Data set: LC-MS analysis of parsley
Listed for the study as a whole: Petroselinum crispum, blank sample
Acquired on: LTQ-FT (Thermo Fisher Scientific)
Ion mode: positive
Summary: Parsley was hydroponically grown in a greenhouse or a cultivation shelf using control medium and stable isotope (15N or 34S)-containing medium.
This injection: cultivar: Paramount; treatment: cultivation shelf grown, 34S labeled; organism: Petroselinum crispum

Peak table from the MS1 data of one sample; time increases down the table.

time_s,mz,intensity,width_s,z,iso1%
2564,608.219,4.4e4,19,1,22
2564,614.315,3.2e4,12,-,-
2564,552.886,2.8e4,16,-,-
2564,691.105,2.8e4,28,-,-
2567,955.382,3.6e4,15,-,-
2569,323.128,6.9e4,18,1,32
2570,681.270,4.7e4,13,1,41
2570,566.260,3.9e4,16,-,-
2570,861.334,3.6e4,13,1,44
2570,614.321,3.1e4,31,-,-
2570,559.158,2.7e4,16,1,27
2572,614.310,4.2e4,16,-,-
2572,1023.389,3.9e4,11,1,54
2572,552.882,3.6e4,16,-,-
2572,691.095,3.5e4,28,-,-
2572,651.260,3.0e4,13,1,56
2574,518.197,6.9e4,13,1,36
2575,1158.425,3.1e4,12,1,67
2575,614.298,2.7e4,11,-,-
2579,459.150,9.7e4,14,1,20
2579,643.185,7.5e4,18,1,29
2580,734.229,7.6e4,11,1,36
2580,659.159,3.6e4,14,1,21
2582,463.218,2.7e4,13,1,25
2588,620.293,7.0e4,24,1,29
2600,451.087,3.3e4,21,1,22
2602,691.260,6.4e4,27,1,33
2602,517.171,5.6e4,23,1,29
2608,459.150,7.3e4,16,1,19
2608,850.314,7.3e4,18,1,40
2608,581.223,2.8e4,18,1,32
2610,671.234,6.2e4,18,1,37
2610,666.261,2.8e4,16,1,28
2610,653.223,2.8e4,18,1,43
2612,643.185,9.5e4,20,1,23
2612,659.159,3.5e4,20,1,28
2614,518.197,3.1e4,29,1,32
2620,409.149,8.2e4,15,1,21
2620,391.139,4.6e4,13,1,20
2622,643.260,8.4e4,13,1,34
2622,614.320,2.7e4,13,-,-
2624,688.245,8.1e4,13,1,31
2624,625.176,6.0e4,15,1,29
2624,461.175,4.7e4,15,1,20
2624,373.128,3.1e4,17,1,17
2624,277.082,2.9e4,15,1,13
2626,699.265,3.5e4,44,1,36
2626,552.208,2.9e4,17,1,26
2629,769.318,1.2e5,17,1,41
2629,787.328,7.2e4,25,1,44
2631,581.150,4.4e4,13,1,26
2637,696.386,6.6e4,10,2,84
2637,277.082,3.2e4,15,1,13
2645,727.207,1.1e5,15,1,31
2645,545.186,3.8e4,15,1,21
2647,611.233,8.9e4,21,1,32
2647,694.219,5.2e4,21,1,28
2658,389.180,4.9e4,15,1,16
2667,505.264,5.6e4,15,1,23
2667,313.092,3.4e4,11,1,17
2669,648.213,5.2e4,19,1,30
2671,453.139,4.7e4,19,1,30
2671,470.166,4.6e4,19,1,29
2671,331.102,4.2e4,17,1,12
2671,485.129,3.6e4,21,1,20
2675,511.145,1.2e5,19,1,21
2679,433.113,8.7e4,15,1,19
2679,626.208,3.4e4,17,1,28
2681,567.171,7.2e4,17,1,29
2683,543.171,6.6e4,14,1,22
2683,643.260,3.8e4,18,1,34
2683,783.244,3.0e4,17,1,36
2689,1037.367,3.2e4,15,1,53
2693,614.328,2.9e4,21,-,-
2695,433.170,1.0e5,19,1,24
2695,413.108,7.1e4,24,1,21
2695,430.134,6.2e4,24,-,-
2695,745.159,3.8e4,24,-,-
2695,450.197,3.4e4,19,1,31
2697,538.141,8.5e4,18,1,21
2697,730.189,3.5e4,20,1,24
2697,461.093,3.3e4,18,1,20
2697,875.313,2.8e4,15,1,45
2699,479.103,1.2e5,18,1,19
2699,752.262,2.9e4,18,1,31
2700,515.125,8.9e4,18,1,21
2700,459.150,6.9e4,18,1,25
2700,689.193,5.0e4,18,1,26
2700,768.257,3.7e4,20,1,32
2700,761.123,2.7e4,20,1,39
2702,729.185,1.1e5,20,-,-
2704,307.102,3.2e4,9,-,-
2706,471.150,9.6e4,20,-,-
2706,488.177,5.5e4,18,1,25
2706,409.150,4.6e4,14,1,20
2711,624.230,3.6e4,11,1,29
2713,1271.356,6.3e4,11,1,67
2713,598.251,3.1e4,19,-,-
2713,691.097,3.0e4,18,-,-
2713,113.033,2.7e4,9,-,-
2714,1145.376,8.3e4,14,1,57
2714,1171.356,5.2e4,14,1,68
2716,614.336,5.9e4,15,-,-
2716,552.907,4.2e4,26,-,-
2716,1131.187,3.0e4,27,1,36
2716,502.646,2.9e4,31,-,-
2718,614.347,3.5e4,10,-,-
2720,1411.384,7.1e4,22,2,129
2720,691.124,6.3e4,20,-,-
2720,552.900,5.6e4,20,-,-
2720,502.638,3.8e4,20,-,-
2721,552.886,4.6e4,8,-,-
2721,959.677,4.4e4,34,-,-
2721,433.114,3.2e4,22,-,-
2721,966.122,2.7e4,32,-,-
2721,565.299,2.7e4,26,-,-
2723,589.193,9.2e4,8,-,-
2723,614.320,8.1e4,18,-,-
2723,566.173,7.0e4,27,1,15
2723,481.134,3.7e4,37,-,-
2723,839.162,3.0e4,36,-,-
2723,518.838,2.9e4,36,2,34
2725,1129.188,6.6e4,29,1,86
2725,113.033,4.1e4,22,-,-
2725,518.090,2.7e4,36,-,-
2726,271.058,1.2e5,26,1,20
2726,1129.362,3.9e4,27,1,52
2726,789.851,3.5e4,8,-,-
2726,1382.198,3.5e4,17,-,-
2728,1412.387,8.0e4,26,-,-
2728,1412.889,5.3e4,24,-,-
2728,673.221,3.9e4,34,-,-
2728,565.008,3.3e4,20,-,-
2730,562.073,5.1e4,34,-,-
2730,1120.610,4.7e4,32,-,-
2730,612.647,4.5e4,34,-,-
2730,1127.638,3.5e4,34,-,-
2731,1125.872,2.9e4,32,-,-
2733,1182.219,2.8e4,14,1,60
2735,1122.359,3.2e4,34,-,-
2735,664.074,2.8e4,19,-,-
2737,614.346,6.2e4,15,-,-
2737,691.137,5.0e4,14,-,-
2737,552.914,4.9e4,14,-,-
2737,789.867,3.4e4,19,-,-
2737,681.168,3.4e4,7,1,36
2742,993.290,1.0e5,17,1,56
2742,1145.376,6.2e4,14,1,56
2742,614.322,5.3e4,7,-,-
2742,552.892,4.4e4,7,-,-
2742,502.633,2.8e4,14,-,-
2742,789.841,2.7e4,14,-,-
2743,614.330,4.6e4,14,-,-
2743,598.251,3.9e4,15,1,32
2745,598.250,3.3e4,15,1,38
2747,429.139,1.2e5,19,1,19
2747,691.127,3.7e4,17,-,-
2748,446.166,1.0e5,17,1,19
2748,614.338,3.2e4,18,-,-
2755,459.150,3.8e4,20,1,24
2755,1007.357,3.6e4,15,1,62
2758,476.177,3.9e4,20,1,22
2760,301.071,9.3e4,8,-,-
2763,722.324,6.7e4,13,1,28
2763,614.313,3.6e4,10,-,-
2763,595.128,3.5e4,13,1,43
2763,691.100,3.1e4,13,-,-
2763,552.883,3.0e4,10,-,-
2765,1189.253,5.5e4,13,1,58
2765,573.255,5.2e4,15,1,26
2773,542.190,5.9e4,11,2,57
2778,641.224,3.6e4,18,1,41
2783,635.213,2.9e4,18,1,50
2785,614.330,4.7e4,14,-,-
2785,691.116,3.8e4,9,-,-
2785,552.899,3.7e4,7,-,-
2787,671.211,1.1e5,16,1,37
2787,614.349,4.8e4,14,-,-
2787,552.915,4.0e4,14,-,-
2787,789.866,2.7e4,9,-,-
2788,623.213,6.9e4,16,1,35
2788,1265.397,5.1e4,13,1,61
2790,614.339,4.9e4,14,-,-
2790,691.127,4.1e4,14,-,-
2790,552.907,4.0e4,14,-,-
2798,632.256,4.2e4,13,1,29
2799,498.255,7.5e4,13,1,24
2799,481.228,4.2e4,13,1,18
2799,519.187,3.5e4,14,1,28
2802,1245.317,6.9e4,14,1,61
2802,357.133,2.9e4,11,-,-
2807,554.161,3.1e4,11,1,28
2807,1339.397,3.1e4,13,1,61
2810,1215.308,4.9e4,26,1,65
2812,651.117,7.9e4,17,1,32
2812,1301.219,4.5e4,15,1,61
2812,745.095,2.8e4,18,1,69
2814,271.060,1.2e5,18,-,-
2814,614.367,3.0e4,17,-,-
2815,271.059,3.0e4,17,-,-
